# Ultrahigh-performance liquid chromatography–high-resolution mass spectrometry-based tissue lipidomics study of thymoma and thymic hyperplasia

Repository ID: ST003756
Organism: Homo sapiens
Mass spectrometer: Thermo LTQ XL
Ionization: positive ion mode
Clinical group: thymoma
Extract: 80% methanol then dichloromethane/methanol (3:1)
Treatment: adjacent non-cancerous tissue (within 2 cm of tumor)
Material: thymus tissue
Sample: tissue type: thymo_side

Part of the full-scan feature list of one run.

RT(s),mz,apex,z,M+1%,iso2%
83,350.304,5.5e3,-,-,-
83,691.975,3.9e3,2,93,-
83,836.084,3.9e3,-,-,-
83,368.424,3.1e3,-,-,-
83,872.560,2.8e3,-,-,-
84,572.393,5.2e4,1,23,5
84,328.232,1.7e4,1,14,-
84,205.074,4.4e3,-,-,-
84,563.401,3.3e3,-,-,-
84,196.126,2.9e3,-,-,-
86,678.971,3.7e4,1,12,-
86,429.403,2.2e4,1,21,-
86,920.543,1.0e4,-,-,-
86,669.463,7.3e3,2,80,-
86,628.191,7.0e3,1,35,-
86,788.605,6.8e3,-,-,-
86,813.568,6.0e3,2,80,-
86,692.486,5.9e3,-,-,-
86,615.580,5.7e3,1,42,-
86,413.408,4.7e3,-,-,-
86,548.391,3.5e3,3,89,-
86,907.256,3.4e3,-,-,-
86,714.498,3.0e3,-,-,-
86,864.520,2.9e3,-,-,-
87,334.310,7.0e4,1,17,-
87,284.206,3.2e4,-,-,-
87,606.507,2.2e4,1,30,-
87,904.549,2.0e4,1,46,-
87,558.435,1.8e4,1,29,-
87,792.058,7.1e3,-,-,-
87,720.478,5.7e3,-,-,-
87,314.268,2.8e3,-,-,-
88,130.158,4.2e4,-,-,-
88,240.180,2.6e4,1,8,-
88,426.465,7.6e3,-,-,-
88,657.460,6.6e3,-,-,-
88,533.715,4.0e3,-,-,-
89,379.367,2.7e4,1,15,-
89,769.543,1.0e4,2,77,-
89,510.390,7.8e3,-,-,-
89,744.580,5.2e3,-,-,-
89,198.709,4.3e3,-,-,-
89,273.253,3.2e3,-,-,-
90,656.456,2.5e4,2,65,-
90,747.531,1.4e4,2,66,-
90,351.336,8.6e3,-,-,-
90,700.553,6.5e3,1,48,-
90,876.593,6.3e3,-,-,-
90,416.284,3.6e3,-,-,-
90,118.122,3.5e3,-,-,-
91,186.043,5.7e4,-,-,-
91,647.451,1.3e4,2,74,-
91,704.483,9.8e3,1,27,-
91,466.327,5.6e3,-,-,-
91,856.565,4.9e3,1,58,-
91,866.571,4.2e3,-,-,-
91,906.575,3.8e3,-,-,-
91,706.500,3.1e3,-,-,-
91,649.467,2.9e3,-,-,-
91,893.592,2.8e3,-,-,-
92,725.518,1.6e4,2,63,-
92,824.517,1.6e4,1,41,28
92,826.532,9.0e3,-,-,-
92,656.402,7.6e3,-,-,-
92,632.522,6.5e3,1,54,-
93,852.593,1.9e4,1,40,-
93,634.443,1.3e4,2,61,-
93,902.533,9.5e3,1,47,-
93,628.371,5.0e3,-,-,-
94,123.055,4.2e4,-,-,-
94,703.505,2.2e4,2,69,-
94,625.437,1.7e4,2,91,-
94,636.421,9.9e3,1,24,-
94,874.577,7.1e3,-,-,-
94,656.527,6.1e3,1,32,-
94,150.112,5.4e3,-,-,-
94,627.453,5.3e3,2,43,-
94,858.582,4.7e3,1,40,-
95,145.169,6.6e4,-,-,-
95,834.583,5.1e4,1,41,-
95,111.091,3.4e4,-,-,-
95,850.577,1.3e4,-,-,-
95,196.154,6.5e3,-,-,-
95,367.367,6.2e3,-,-,-
95,113.070,5.6e3,-,-,-
95,552.423,4.9e3,-,-,-
95,338.340,3.6e3,-,-,-
95,662.436,3.0e3,-,-,-
95,378.999,2.9e3,-,-,-
96,125.986,2.4e4,-,-,-
96,681.492,2.3e4,2,64,-
96,259.966,4.5e3,-,-,-
96,395.398,3.9e3,-,-,-
96,325.219,2.9e3,-,-,-
97,612.502,6.9e3,-,-,-
97,612.430,4.0e3,2,72,-
98,659.479,2.1e4,2,83,-
98,144.101,1.6e4,-,-,-
98,384.934,7.3e3,-,-,-
98,605.439,5.6e3,2,74,-
